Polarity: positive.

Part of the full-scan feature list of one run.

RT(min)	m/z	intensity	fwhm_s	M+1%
15.97	619.448	9.5e0	5	-
15.97	650.662	3.4e1	6	45
15.97	140.959	1.5e1	5	-
15.97	531.404	1.4e1	4	-
15.97	183.966	1.1e1	10	-
15.98	610.615	3.6e1	5	-
15.98	548.506	3.0e1	6	-
15.98	522.499	2.7e1	10	-
15.98	553.552	2.7e1	2	-
15.98	413.272	2.0e1	5	-
15.98	591.550	1.9e1	3	-
15.98	927.243	1.8e1	5	-
15.98	363.263	7.1e0	4	-
15.99	641.571	2.0e1	3	-
15.99	546.499	1.9e1	4	-
15.99	285.300	1.8e1	3	-
15.99	647.647	1.7e1	3	-
15.99	286.913	1.3e1	9	-
15.99	693.674	1.2e1	6	-
15.99	716.705	1.0e1	3	-
16.00	603.567	2.8e1	3	-
16.00	602.550	2.4e1	4	-
16.00	549.511	2.3e1	7	-
16.00	138.974	1.7e1	5	-
16.00	136.020	1.2e1	5	-
16.01	140.995	3.9e1	15	-
16.01	223.991	3.4e1	4	-
16.01	103.958	2.1e1	10	-
16.01	528.534	1.7e1	3	-
16.01	509.494	1.3e1	4	-
16.02	524.516	3.6e1	17	-
16.02	102.128	2.8e1	26	-
16.02	928.242	1.9e1	6	-
16.02	443.335	1.6e1	4	-
16.02	384.349	1.2e1	5	-
16.02	663.473	9.7e0	5	-
16.02	596.605	3.8e1	4	-
16.02	102.131	3.0e1	6	-
16.03	145.957	2.5e1	3	-
16.03	621.603	2.3e1	3	-
16.03	609.616	2.1e1	4	-
16.04	593.590	3.6e1	4	-
16.04	649.615	2.4e1	4	-
16.04	684.646	1.5e1	7	-
16.04	506.484	1.3e1	3	-
16.04	100.962	6.0e0	5	-
16.05	103.956	2.1e1	3	-
16.05	677.666	1.7e1	5	-
16.05	514.535	1.7e1	8	-
16.05	655.599	1.1e1	4	-
16.05	241.889	1.0e1	4	-
16.06	568.577	3.8e1	9	-
16.06	146.984	3.7e1	3	-
16.06	548.518	3.2e1	4	-
16.06	534.507	2.7e1	9	-
16.06	145.951	2.1e1	3	-
16.07	664.672	2.4e1	4	-
16.07	553.545	2.0e1	4	-
16.07	575.400	1.3e1	3	-
16.07	523.506	1.2e1	7	-
16.07	673.651	1.1e1	4	-
16.08	558.494	1.6e1	6	-
16.08	215.125	1.5e1	3	-
16.08	556.573	1.4e1	7	-
16.08	705.701	1.0e1	7	-
16.08	644.617	2.8e1	5	-
16.08	652.673	2.5e1	6	-
16.08	586.521	2.2e1	4	-
16.08	136.023	1.1e1	8	-
16.08	124.087	7.1e0	4	-
16.08	101.966	5.1e0	7	-
16.09	273.166	1.9e1	5	-
16.09	600.544	1.8e1	6	-
16.09	555.454	7.3e0	6	-
16.10	650.646	3.3e1	4	-
16.10	690.688	2.5e1	3	-
16.10	630.596	2.4e1	4	-
16.10	633.603	2.4e1	3	-
16.10	593.576	2.2e1	4	-
16.10	526.537	2.2e1	5	-
16.10	666.706	1.6e1	5	-
16.10	149.027	1.5e1	12	-
16.10	284.911	1.4e1	5	-
16.10	612.640	1.2e1	4	-
16.11	660.640	2.9e1	7	59
16.11	702.675	1.5e1	6	-
16.11	571.478	1.5e1	4	-
16.12	223.991	2.6e1	6	-
16.12	217.104	1.5e1	7	-
16.12	112.088	1.3e1	3	-
16.12	484.487	1.2e1	6	-
16.12	740.663	8.1e0	7	-
16.13	610.628	3.4e1	5	-
16.13	646.629	3.3e1	19	-
16.13	607.593	3.0e1	11	-
16.13	591.563	2.6e1	6	-
16.13	665.673	1.9e1	8	-
16.13	668.611	1.8e1	5	-
16.14	634.618	3.8e1	5	-
16.14	570.589	1.9e1	4	-
16.14	508.496	1.5e1	2	-
16.14	693.645	1.3e1	5	-
16.14	505.425	7.1e0	4	-
16.15	646.619	2.5e1	8	-
16.15	614.552	2.5e1	4	-
16.15	609.615	2.1e1	5	-
16.15	537.518	1.8e1	7	-
16.15	555.578	1.4e1	4	-
16.15	682.622	1.3e1	3	-
16.16	522.505	2.8e1	9	-
16.16	589.540	2.5e1	11	-
16.16	541.544	1.8e1	5	-
16.16	384.344	1.2e1	6	-
16.16	519.473	1.0e1	5	-
16.16	115.962	9.1e0	3	-
16.16	637.531	5.3e0	5	-
16.17	927.239	2.1e1	6	-
16.17	633.619	1.8e1	7	-
16.17	531.379	8.1e0	8	-
16.18	630.594	2.2e1	4	-
16.18	561.507	1.8e1	6	-
16.18	145.958	1.7e1	9	-
16.18	670.640	1.6e1	4	-
16.18	284.924	1.6e1	4	-
16.19	319.302	3.6e1	4	-
16.19	536.509	3.2e1	4	-
16.19	538.537	3.9e1	10	-
16.19	406.335	2.9e1	11	-
16.19	496.492	2.1e1	5	-
16.19	571.491	1.3e1	4	-
16.19	259.150	1.1e1	5	-
16.19	124.088	9.1e0	6	-
16.20	413.264	2.3e1	11	-
16.20	525.514	2.1e1	5	-
16.20	521.476	1.7e1	5	-
16.20	157.083	1.4e1	14	-
16.20	359.256	6.1e0	5	-
16.20	185.115	6.1e0	5	-
16.21	604.585	4.0e1	5	-
16.21	650.648	2.3e1	4	-
16.22	524.515	3.2e1	5	-
16.22	650.665	3.1e1	6	-
16.22	596.598	2.8e1	3	-
16.22	631.601	1.8e1	7	-
16.22	730.703	1.0e1	4	-
16.22	138.970	8.6e0	5	-
16.22	772.738	6.1e0	4	-
16.23	552.539	3.9e1	4	-
16.23	648.634	3.3e1	5	-
16.23	562.542	3.2e1	4	-
16.23	635.640	2.2e1	5	-
16.23	617.574	2.1e1	4	-
16.23	674.649	2.0e1	4	-
16.23	539.543	2.0e1	7	-
16.23	310.318	2.0e1	4	-
16.23	603.546	2.0e1	8	-
16.23	560.511	1.9e1	10	-
16.24	582.591	3.5e1	4	52
16.24	664.668	2.5e1	10	-
16.24	498.506	1.6e1	4	-
16.24	170.098	1.6e1	10	-
16.24	508.471	1.3e1	5	-
16.24	668.594	9.1e0	5	-
16.24	746.599	8.3e0	11	-
16.24	621.630	2.1e1	5	-
16.24	642.585	1.9e1	4	-
16.24	601.551	1.9e1	5	-
16.24	157.091	1.5e1	5	-
16.24	532.490	1.4e1	4	-
16.24	462.390	5.1e0	4	-
16.25	527.538	8.1e0	4	-
16.26	590.562	4.0e1	9	-
16.26	681.578	7.5e0	6	-
16.27	554.570	2.9e1	3	-
16.27	284.911	1.9e1	5	-
16.27	493.448	1.3e1	4	-
16.27	518.467	1.2e1	7	-
16.27	759.169	6.1e0	4	-
16.27	482.823	5.9e0	3	-
16.28	103.958	2.9e1	10	-
16.28	112.088	2.1e1	9	-
16.28	339.353	2.0e1	8	-
16.28	561.515	1.4e1	4	-
16.28	653.718	6.1e0	4	-
16.28	199.177	5.1e0	3	-
16.29	143.962	3.9e1	13	-
16.29	634.622	3.7e1	6	-
16.29	678.668	1.9e1	4	-
16.29	535.499	1.7e1	5	-
16.29	546.490	1.7e1	4	-
16.30	620.601	3.9e1	3	-
16.30	245.881	2.0e1	4	-
16.30	336.330	2.0e1	4	-
16.30	676.672	1.9e1	4	-
16.30	728.675	1.2e1	4	-
16.30	544.483	1.0e1	4	-
16.30	391.294	1.0e1	5	-
16.30	608.611	3.8e1	18	-
16.30	624.643	2.5e1	7	-
16.30	223.991	2.1e1	13	-
